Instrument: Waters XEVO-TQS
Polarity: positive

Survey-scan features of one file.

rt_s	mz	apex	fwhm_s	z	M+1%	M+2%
95	240.010	2.5e7	254	-	-	-
95	570.515	1.7e7	214	-	-	-
96	487.429	4.8e7	340	-	-	-
96	387.824	2.1e7	409	-	-	-
96	833.714	2.0e7	162	-	-	-
96	487.813	2.0e7	312	-	-	-
97	834.098	2.0e7	138	-	-	-
99	240.202	2.7e7	398	-	-	-
102	570.323	1.8e7	206	-	-	-
103	487.749	2.6e7	271	-	-	-
106	240.266	2.7e7	392	-	-	-
108	268.498	1.7e7	248	-	-	-
110	361.834	7.4e7	407	-	-	-
111	331.619	1.0e8	104	-	-	-
111	388.592	2.0e7	370	-	-	-
114	459.903	2.0e7	306	-	-	-
114	460.287	1.7e7	228	-	-	-
114	460.480	1.7e7	155	-	-	-
114	460.415	1.7e7	184	-	-	-
115	362.218	6.8e7	397	-	-	-
116	362.474	6.3e7	406	-	-	-
119	240.074	2.7e7	418	-	-	-
119	239.882	2.2e7	420	-	-	-
120	239.818	1.8e7	358	-	-	-
122	459.839	2.4e7	267	-	-	-
124	516.106	2.0e7	226	-	-	-
124	516.298	2.0e7	277	-	-	-
125	516.362	2.0e7	290	-	-	-
127	240.330	2.8e7	418	-	-	-
127	240.138	2.6e7	413	-	-	-
127	516.042	2.0e7	232	-	-	-
132	240.458	2.3e7	419	-	-	-
132	570.579	1.7e7	170	-	-	-
134	686.051	2.1e7	191	-	-	-
135	387.888	2.3e7	423	-	-	-
135	686.115	2.0e7	203	-	-	-
138	542.222	1.8e7	256	-	-	-
141	362.602	4.3e7	406	-	-	-
141	349.223	1.7e7	222	-	-	-
141	570.387	1.7e7	216	-	-	-
143	240.394	2.6e7	420	-	-	-
143	831.474	2.2e7	152	-	-	-
143	460.159	1.9e7	253	-	-	-
143	459.967	1.7e7	254	-	-	-
149	304.668	6.9e7	414	-	-	-
149	833.778	2.1e7	167	-	-	-
150	833.586	2.1e7	150	-	-	-
151	833.458	2.2e7	145	-	-	-
151	686.307	1.7e7	171	-	-	-
155	831.410	1.7e7	130	-	-	-
156	460.352	1.8e7	241	-	-	-
170	610.201	2.5e7	48	-	-	-
170	609.689	2.5e7	140	-	-	-
170	609.561	2.5e7	148	-	-	-
170	609.497	2.1e7	153	-	-	-
170	685.603	2.0e7	412	-	-	-
171	609.881	2.8e7	138	-	-	-
171	610.969	1.7e7	124	-	-	-
171	610.841	1.7e7	150	-	-	-
173	609.817	2.7e7	143	-	-	-
173	610.649	1.9e7	132	-	-	-
173	610.521	1.7e7	122	-	-	-
174	610.329	2.0e7	165	-	-	-
174	610.905	1.8e7	148	-	-	-
175	610.265	2.2e7	162	-	-	-
175	686.243	2.0e7	187	-	-	-
175	610.713	1.7e7	48	-	-	-
176	610.137	3.0e7	132	-	-	-
176	610.073	2.7e7	156	-	-	-
176	609.625	2.3e7	162	-	-	-
176	610.393	1.9e7	159	-	-	-
176	611.097	1.8e7	134	-	-	-
177	610.009	2.8e7	151	-	-	-
178	609.945	2.9e7	160	-	-	-
178	609.753	2.5e7	163	-	-	-
178	611.161	1.7e7	138	-	-	-
179	611.033	1.8e7	131	-	-	-
181	610.457	1.8e7	146	-	-	-
188	610.777	1.8e7	128	-	-	-
241	139.753	2.2e7	81	-	-	-
242	144.939	1.7e7	207	-	-	-
247	140.201	2.0e7	102	-	-	-
247	139.625	1.7e7	75	-	-	-
249	139.945	2.4e7	74	-	-	-
249	139.817	2.3e7	69	-	-	-
249	139.881	2.3e7	101	-	-	-
249	139.689	2.0e7	64	-	-	-
252	140.009	2.2e7	79	-	-	-
253	140.137	2.5e7	93	-	-	-
260	140.073	2.5e7	74	-	-	-
292	358.505	2.2e7	262	-	-	-
301	356.777	1.7e7	221	-	-	-
303	356.905	1.7e7	246	-	-	-
307	798.959	1.7e7	266	-	-	-
316	359.018	1.9e7	239	-	-	-
318	356.969	1.9e7	201	-	-	-
319	359.082	1.7e7	235	-	-	-
320	798.895	1.7e7	267	-	-	-
321	358.697	2.2e7	256	-	-	-
323	358.377	1.9e7	262	-	-	-
